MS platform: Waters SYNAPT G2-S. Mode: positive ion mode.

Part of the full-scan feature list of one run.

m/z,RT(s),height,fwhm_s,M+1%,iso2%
758.218,472,1.0e3,92,-,-
306.307,472,6.1e2,10,-,-
832.236,480,5.3e2,14,-,-
486.503,480,4.8e2,25,-,-
760.216,486,6.4e2,13,-,-
759.213,491,5.7e2,4,-,-
760.217,494,6.3e2,44,-,-
759.220,506,7.9e2,22,-,-
236.149,509,1.1e3,8,-,-
299.149,510,6.2e2,8,-,-
832.242,510,6.0e2,22,39,-
416.858,524,9.0e2,8,-,-
280.963,525,1.5e3,10,13,-
182.987,525,5.3e2,11,-,-
302.944,528,5.6e2,15,16,-
302.946,529,6.3e2,9,-,-
833.237,534,5.3e2,19,-,-
832.240,540,5.0e2,10,-,-
236.148,541,1.5e3,20,-,-
458.470,541,7.0e2,65,36,-
334.337,543,2.3e3,185,-,-
486.501,544,5.5e2,24,-,-
126.055,545,8.2e2,29,-,-
285.333,545,5.2e2,23,-,-
759.220,546,6.7e2,36,-,-
684.204,553,5.9e2,16,-,-
834.231,555,5.0e2,5,-,-
279.093,557,9.4e2,62,25,-
124.087,558,6.3e2,36,-,-
758.213,561,7.3e2,11,-,-
285.331,564,4.8e2,9,-,-
684.205,565,5.7e2,16,-,-
759.212,566,5.1e2,9,-,-
138.055,570,6.1e2,15,-,-
280.963,578,5.3e2,17,-,-
751.232,578,5.1e2,6,-,-
156.065,579,8.5e2,28,-,-
227.110,579,6.0e2,26,-,-
254.102,580,9.8e2,25,-,-
306.306,580,5.6e2,25,-,-
514.532,581,7.1e2,15,47,-
241.271,581,4.8e2,18,-,-
486.501,602,5.7e2,9,-,-
285.335,608,4.8e2,19,-,-
208.169,613,5.1e2,70,-,-
285.333,617,6.8e2,36,-,-
760.217,617,5.1e2,18,-,-
297.143,621,6.3e4,124,13,-
236.149,623,1.5e3,145,16,-
226.107,624,3.6e3,185,-,-
686.199,624,4.8e2,6,-,-
227.110,627,5.5e2,62,-,-
126.055,629,8.9e2,106,-,-
760.220,635,5.7e2,7,-,-
832.235,637,5.5e2,22,-,-
759.218,647,5.0e2,12,-,-
759.218,657,6.1e2,8,-,-
760.215,676,4.8e2,15,-,-
208.169,677,5.5e2,6,-,-
283.128,682,1.1e3,57,-,-
212.236,683,5.4e2,55,-,-
759.215,687,4.9e2,12,-,-
759.224,689,4.8e2,12,-,-
299.149,690,1.2e3,55,-,-
313.139,698,8.1e2,26,-,-
156.065,698,7.2e2,55,-,-
381.146,700,5.0e2,13,37,-
299.109,704,5.9e2,27,-,-
115.806,708,5.5e2,17,-,-
315.082,708,5.3e2,27,-,-
115.318,709,4.9e2,15,-,-
115.376,711,5.6e2,10,-,-
115.796,712,6.1e2,9,-,-
115.694,713,5.0e2,6,-,-
182.808,714,5.2e2,12,-,-
115.849,716,5.6e2,10,-,-
115.241,716,5.2e2,12,-,-
182.656,717,8.4e2,8,-,-
115.787,719,5.4e2,14,-,-
115.676,720,8.5e2,12,-,-
115.386,720,7.0e2,9,-,-
115.273,720,6.3e2,5,-,-
115.733,720,6.1e2,9,-,-
115.305,721,1.3e3,10,-,-
115.417,721,9.8e2,7,-,-
182.175,721,6.8e2,7,-,-
115.336,722,1.0e3,39,-,-
182.750,722,7.1e2,10,-,-
115.350,723,1.1e3,26,-,-
115.373,723,9.0e2,9,-,-
182.684,723,5.7e2,15,-,-
115.475,723,5.6e2,11,-,-
182.631,724,6.4e2,9,-,-
182.183,724,5.4e2,19,-,-
182.127,725,9.3e2,16,-,-
182.089,725,8.6e2,9,-,-
115.421,725,8.6e2,16,-,-
115.398,725,8.5e2,14,-,-
115.460,725,8.0e2,7,-,-
182.318,725,5.3e2,9,-,-
